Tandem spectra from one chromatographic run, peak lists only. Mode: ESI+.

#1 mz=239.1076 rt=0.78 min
115.9636 / 101
131.1153 / 243
152.0383 / 120
153.0454 / 131
170.9176 / 134
186.9170 / 136
191.0784 / 112
195.0744 / 106
222.1277 / 104
239.1088 / 999

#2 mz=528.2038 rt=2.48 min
140.0723 / 145
195.0808 / 999
217.0681 / 168
252.1067 / 138
335.1138 / 119
351.1586 / 252
370.1450 / 940
371.1428 / 189
469.7736 / 128
510.1846 / 224

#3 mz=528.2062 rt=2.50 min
160.0440 / 122
195.0806 / 999
196.0834 / 192
252.1013 / 126
301.0820 / 97
351.1538 / 140
358.1100 / 94
370.1447 / 959
371.1421 / 131
440.1127 / 99

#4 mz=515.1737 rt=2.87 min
160.0433 / 342
176.0705 / 230
202.0327 / 289
217.0648 / 588
220.0445 / 365
335.1088 / 999
336.1105 / 196
338.1270 / 218
479.1486 / 153
497.1611 / 213

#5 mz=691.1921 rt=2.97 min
198.0608 / 98
253.1338 / 128
309.1235 / 114
353.1207 / 133
355.1144 / 109
357.0887 / 999
358.0907 / 161
359.0936 / 86
500.4595 / 87
555.5507 / 87

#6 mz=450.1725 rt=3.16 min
103.0549 / 87
116.0708 / 999
160.0427 / 170
176.0707 / 191
217.0656 / 93
274.1389 / 96
291.1376 / 198
324.0708 / 89
331.0285 / 87
365.0382 / 89

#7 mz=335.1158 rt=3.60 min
176.0747 / 484
203.0856 / 398
217.0615 / 655
238.0510 / 398
277.0719 / 429
289.0983 / 999
291.1012 / 367
308.9142 / 437
312.9121 / 390
317.0914 / 375

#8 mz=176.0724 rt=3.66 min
91.0557 / 136
98.0227 / 242
130.0620 / 260
132.0816 / 111
134.8965 / 82
147.0671 / 136
176.0723 / 999

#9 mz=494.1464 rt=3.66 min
114.0382 / 489
115.0210 / 24
115.0432 / 47
142.0331 / 46
157.0847 / 26
160.0444 / 999
161.0464 / 110
162.0416 / 35
176.0697 / 41
335.1109 / 25

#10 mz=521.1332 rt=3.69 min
160.0450 / 825
176.0715 / 907
177.0727 / 376
301.0709 / 398
345.0600 / 401
354.0804 / 999
362.0927 / 914
363.0814 / 528
373.0537 / 401
391.0590 / 531

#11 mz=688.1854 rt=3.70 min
160.0433 / 44
176.0722 / 41
182.0263 / 42
198.0543 / 149
313.0988 / 29
335.1089 / 110
354.0821 / 25
357.0919 / 999
358.0940 / 102
442.1160 / 37

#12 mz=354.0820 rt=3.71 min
154.0003 / 281
160.0434 / 479
176.0710 / 620
177.0780 / 190
182.0253 / 634
198.0538 / 999
239.0838 / 267
313.1017 / 585
335.1078 / 432
354.0847 / 185

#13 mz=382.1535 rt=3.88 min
114.0356 / 171
160.0434 / 638
176.0708 / 234
202.0323 / 173
217.0660 / 999
220.0451 / 373
246.0820 / 211
249.0816 / 231
335.1058 / 590
336.1113 / 215

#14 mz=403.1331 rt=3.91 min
149.0442 / 100
154.0188 / 94
156.0798 / 100
158.0658 / 107
253.1282 / 92
271.1059 / 251
288.0706 / 102
325.1553 / 999
326.1582 / 283
403.1356 / 549

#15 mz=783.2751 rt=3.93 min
239.1179 / 96
255.9650 / 76
325.1549 / 336
358.0949 / 67
367.0358 / 73
401.2283 / 70
402.9591 / 63
403.1316 / 999
404.1378 / 237
405.1379 / 109

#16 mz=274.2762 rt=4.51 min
136.9555 / 53
156.9925 / 66
166.9489 / 58
226.0785 / 76
230.2499 / 62
256.2621 / 161
257.2680 / 48
270.9977 / 53
272.2367 / 47
274.2759 / 999

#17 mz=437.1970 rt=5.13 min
187.1128 / 82
213.0541 / 92
215.0735 / 98
251.9556 / 80
295.1414 / 86
303.1181 / 84
309.1135 / 96
311.8400 / 84
375.8363 / 111
437.1967 / 999

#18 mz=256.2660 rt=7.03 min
181.0069 / 46
199.1511 / 49
199.8393 / 49
211.8829 / 52
215.8896 / 140
230.8824 / 54
233.9356 / 52
234.9028 / 60
254.2508 / 55
256.2637 / 999

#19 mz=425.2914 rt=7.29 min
145.0145 / 93
214.9394 / 93
268.0786 / 101
288.1381 / 105
301.1399 / 95
383.2406 / 93
386.1272 / 89
392.2321 / 115
423.2812 / 109
425.2897 / 999

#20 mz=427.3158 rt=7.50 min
147.9270 / 34
235.2089 / 27
259.1088 / 23
302.8065 / 26
335.6618 / 38
348.2912 / 24
382.8319 / 24
423.9008 / 25
425.2904 / 999
425.3968 / 26

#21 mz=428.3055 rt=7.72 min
163.1495 / 81
185.8987 / 74
223.1039 / 87
295.2132 / 70
311.2993 / 74
357.1434 / 74
425.1275 / 97
425.2880 / 999
425.3721 / 89
426.2949 / 528

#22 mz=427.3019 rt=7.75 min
301.2960 / 96
313.1971 / 63
338.3398 / 103
410.0727 / 63
419.8771 / 61
419.9952 / 61
424.2776 / 70
425.2949 / 999
425.4050 / 107
427.2964 / 65

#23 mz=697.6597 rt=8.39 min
298.1696 / 108
336.0045 / 123
358.8255 / 95
360.3286 / 999
361.3302 / 225
361.8722 / 105
362.0046 / 146
362.3261 / 95
652.6102 / 100
695.9809 / 90

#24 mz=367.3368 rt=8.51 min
141.1157 / 725
287.2711 / 467
319.2377 / 483
324.3358 / 628
342.8453 / 483
365.1256 / 999
365.2244 / 660
367.3407 / 548

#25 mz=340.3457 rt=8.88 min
139.1128 / 76
225.2211 / 69
226.2153 / 68
230.0853 / 70
254.2540 / 70
303.3060 / 166
321.3191 / 108
322.3232 / 69
338.2612 / 61
338.3442 / 999

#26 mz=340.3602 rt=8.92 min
110.1048 / 105
111.1153 / 119
156.1339 / 99
184.8832 / 94
198.1923 / 116
295.3191 / 94
321.3218 / 180
322.3172 / 116
338.3405 / 158
340.3571 / 999

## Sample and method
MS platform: maXis
Sample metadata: a blank or control run
Study: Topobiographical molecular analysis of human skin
